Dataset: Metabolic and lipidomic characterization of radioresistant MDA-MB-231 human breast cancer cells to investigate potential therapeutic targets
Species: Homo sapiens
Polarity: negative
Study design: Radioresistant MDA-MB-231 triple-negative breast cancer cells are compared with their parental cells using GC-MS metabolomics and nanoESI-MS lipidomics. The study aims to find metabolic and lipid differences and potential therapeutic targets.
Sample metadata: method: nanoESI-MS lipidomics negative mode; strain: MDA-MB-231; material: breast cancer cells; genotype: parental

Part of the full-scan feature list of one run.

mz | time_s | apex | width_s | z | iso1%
635.4 | 100 | 2.6e3 | 1 | - | -
1062.6 | 100 | 2.5e3 | 3 | - | -
598.6 | 100 | 2.5e3 | 3 | - | -
634.4 | 100 | 2.2e3 | 11 | - | -
833.4 | 100 | 3.0e3 | 3 | - | -
579.3 | 100 | 2.7e3 | 5 | - | -
634.9 | 100 | 2.1e3 | 6 | - | -
511.2 | 100 | 5.5e3 | 9 | - | -
593.5 | 100 | 4.6e3 | 4 | - | -
557.2 | 100 | 3.6e3 | 9 | - | -
549.3 | 100 | 2.9e3 | 11 | - | -
600.7 | 100 | 2.1e3 | 9 | - | -
1068.0 | 100 | 2.1e3 | 3 | - | -
539.4 | 100 | 4.1e3 | 3 | - | -
540.4 | 100 | 2.9e3 | 5 | - | -
507.1 | 100 | 2.2e3 | 5 | - | -
633.9 | 100 | 2.1e3 | 5 | - | -
622.3 | 100 | 2.1e3 | 5 | - | -
747.5 | 100 | 4.6e3 | 3 | - | -
569.2 | 100 | 2.7e3 | 9 | - | -
832.3 | 100 | 2.5e3 | 8 | - | -
589.6 | 100 | 2.4e3 | 3 | - | -
632.3 | 101 | 2.8e3 | 6 | - | -
611.1 | 101 | 5.5e3 | 10 | - | -
595.1 | 101 | 5.1e3 | 4 | - | -
609.0 | 101 | 5.5e3 | 6 | - | -
758.9 | 101 | 2.8e3 | 3 | - | -
587.4 | 101 | 5.1e3 | 2 | - | -
582.2 | 101 | 4.1e3 | 4 | - | -
589.2 | 101 | 3.8e3 | 5 | - | -
810.2 | 101 | 3.0e3 | 6 | - | -
1011.7 | 101 | 2.2e3 | 3 | - | -
793.5 | 101 | 2.1e3 | 2 | - | -
583.2 | 101 | 4.9e3 | 8 | - | -
576.4 | 101 | 3.2e3 | 3 | - | -
611.3 | 101 | 4.9e3 | 7 | - | -
567.3 | 101 | 4.2e3 | 5 | - | -
540.2 | 101 | 3.4e3 | 12 | - | -
588.6 | 101 | 3.3e3 | 4 | - | -
1014.4 | 101 | 2.5e3 | 3 | - | -
624.2 | 101 | 2.4e3 | 11 | - | -
635.1 | 101 | 2.4e3 | 8 | - | -
655.9 | 101 | 2.1e3 | 3 | - | -
863.6 | 101 | 4.7e3 | 2 | 1 | 39
538.6 | 101 | 4.0e3 | 3 | - | -
552.2 | 101 | 3.9e3 | 11 | 1 | 41
593.3 | 101 | 3.7e3 | 6 | - | -
575.9 | 101 | 3.5e3 | 2 | - | -
599.7 | 101 | 2.7e3 | 2 | - | -
790.0 | 101 | 2.2e3 | 1 | - | -
1039.6 | 101 | 2.1e3 | 6 | - | -
618.2 | 101 | 3.3e3 | 6 | - | -
750.6 | 101 | 2.8e3 | 4 | - | -
883.6 | 101 | 2.5e3 | 6 | - | -
811.3 | 101 | 2.3e3 | 5 | - | -
1068.7 | 101 | 2.3e3 | 5 | - | -
632.0 | 101 | 2.3e3 | 4 | - | -
746.9 | 101 | 2.2e3 | 1 | - | -
749.5 | 101 | 2.2e3 | 6 | - | -
678.2 | 101 | 2.1e3 | 2 | - | -
534.1 | 102 | 3.2e3 | 2 | - | -
618.1 | 102 | 2.8e3 | 7 | - | -
512.1 | 102 | 2.5e3 | 9 | - | -
775.5 | 102 | 2.3e3 | 4 | - | -
577.9 | 102 | 4.3e3 | 5 | - | -
558.1 | 102 | 3.2e3 | 4 | - | -
551.2 | 102 | 3.2e3 | 7 | - | -
746.6 | 102 | 2.9e3 | 4 | - | -
581.6 | 102 | 2.8e3 | 3 | - | -
806.5 | 102 | 2.6e3 | 5 | - | -
533.1 | 102 | 2.5e3 | 8 | - | -
641.8 | 102 | 2.2e3 | 2 | - | -
612.3 | 102 | 5.0e3 | 6 | - | -
759.2 | 102 | 4.0e3 | 11 | - | -
613.1 | 102 | 3.7e3 | 4 | - | -
510.3 | 102 | 3.2e3 | 16 | - | -
757.5 | 102 | 2.4e3 | 7 | - | -
630.8 | 102 | 2.4e3 | 5 | - | -
778.6 | 102 | 2.1e3 | 3 | - | -
558.3 | 102 | 4.3e3 | 3 | - | -
560.5 | 102 | 4.2e3 | 3 | - | -
784.3 | 102 | 3.5e3 | 10 | - | -
510.5 | 102 | 3.2e3 | 10 | - | -
534.3 | 102 | 3.2e3 | 5 | - | -
540.3 | 102 | 3.1e3 | 3 | - | -
833.9 | 102 | 2.9e3 | 6 | - | -
636.2 | 102 | 2.2e3 | 6 | - | -
548.2 | 102 | 2.2e3 | 9 | - | -
567.1 | 102 | 4.1e3 | 5 | - | -
551.4 | 102 | 3.0e3 | 11 | - | -
617.7 | 102 | 2.3e3 | 2 | - | -
568.2 | 102 | 5.3e3 | 5 | - | -
539.2 | 102 | 5.2e3 | 5 | - | -
588.9 | 102 | 4.3e3 | 7 | - | -
510.1 | 102 | 2.9e3 | 3 | - | -
553.1 | 102 | 2.2e3 | 8 | - | -
512.4 | 102 | 2.1e3 | 1 | - | -
612.3 | 103 | 4.3e3 | 1 | - | -
582.3 | 103 | 4.2e3 | 3 | - | -
789.1 | 103 | 3.6e3 | 2 | - | -
